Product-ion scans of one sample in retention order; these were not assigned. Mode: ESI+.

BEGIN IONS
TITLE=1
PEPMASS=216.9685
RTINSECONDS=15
84.0840 209
84.9616 358
102.9707 93
108.9653 144
126.9713 190
144.9849 179
162.9935 999
181.0041 97
182.9623 91
190.9889 413
END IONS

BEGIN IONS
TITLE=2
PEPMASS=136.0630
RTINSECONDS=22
91.0559 119
92.0250 140
93.0463 133
94.0417 115
107.0510 66
110.0358 176
119.0363 999
120.0381 55
121.0395 72
136.0624 527
END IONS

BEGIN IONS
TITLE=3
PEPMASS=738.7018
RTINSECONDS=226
86.0984 866
305.1813 636
389.6985 738
420.2094 999
425.2314 367
439.2314 550
519.2776 781
551.2570 698
664.3387 435
666.3455 683
END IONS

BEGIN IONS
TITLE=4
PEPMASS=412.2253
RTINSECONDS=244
86.0981 141
120.0807 813
121.0824 133
219.1504 161
325.0729 134
343.0862 456
361.0949 182
369.0644 539
387.0760 999
388.0787 216
END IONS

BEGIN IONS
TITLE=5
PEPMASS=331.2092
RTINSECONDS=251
84.0816 30
131.0523 34
156.0795 37
255.1125 29
312.2593 34
329.1949 105
331.2101 999
END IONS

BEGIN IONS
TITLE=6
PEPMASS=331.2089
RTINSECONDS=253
91.0552 30
130.0640 31
133.1027 32
159.0974 61
203.1121 35
271.0561 34
329.1938 185
331.2086 999
END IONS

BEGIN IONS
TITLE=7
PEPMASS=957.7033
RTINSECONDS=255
159.0923 330
233.1283 528
261.1233 288
268.0932 252
286.1037 999
304.1137 400
357.1782 325
375.1897 214
385.1736 536
389.1803 529
END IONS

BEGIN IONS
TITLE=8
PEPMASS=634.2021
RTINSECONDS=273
86.0989 61
502.2608 37
518.2224 40
534.2244 61
536.2357 999
537.2383 372
538.2401 92
540.2313 41
554.2420 135
555.2548 37
END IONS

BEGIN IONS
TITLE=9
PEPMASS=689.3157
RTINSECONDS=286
491.2857 271
509.2952 524
589.2493 335
607.2618 338
643.2792 999
644.2891 390
661.2941 978
662.2963 329
666.3010 567
684.3064 258
END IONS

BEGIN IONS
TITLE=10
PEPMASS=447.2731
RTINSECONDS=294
95.0877 49
151.0766 373
159.1167 54
211.1414 45
253.1941 40
269.1837 43
385.1883 68
429.2592 43
445.2661 97
447.2794 999
END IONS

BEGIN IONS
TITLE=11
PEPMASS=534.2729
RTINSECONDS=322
411.2174 67
429.2317 107
447.2434 511
448.2468 143
465.2513 999
466.2551 209
483.2625 456
484.2639 129
511.2596 226
512.2667 63
END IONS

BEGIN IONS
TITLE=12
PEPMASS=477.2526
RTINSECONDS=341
395.2243 30
413.2388 98
414.2448 27
431.2467 329
432.2481 85
433.2476 22
449.2583 999
450.2615 292
451.2619 60
467.2658 47
END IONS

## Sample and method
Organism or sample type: Mus musculus
Instrument: maXis
Preparation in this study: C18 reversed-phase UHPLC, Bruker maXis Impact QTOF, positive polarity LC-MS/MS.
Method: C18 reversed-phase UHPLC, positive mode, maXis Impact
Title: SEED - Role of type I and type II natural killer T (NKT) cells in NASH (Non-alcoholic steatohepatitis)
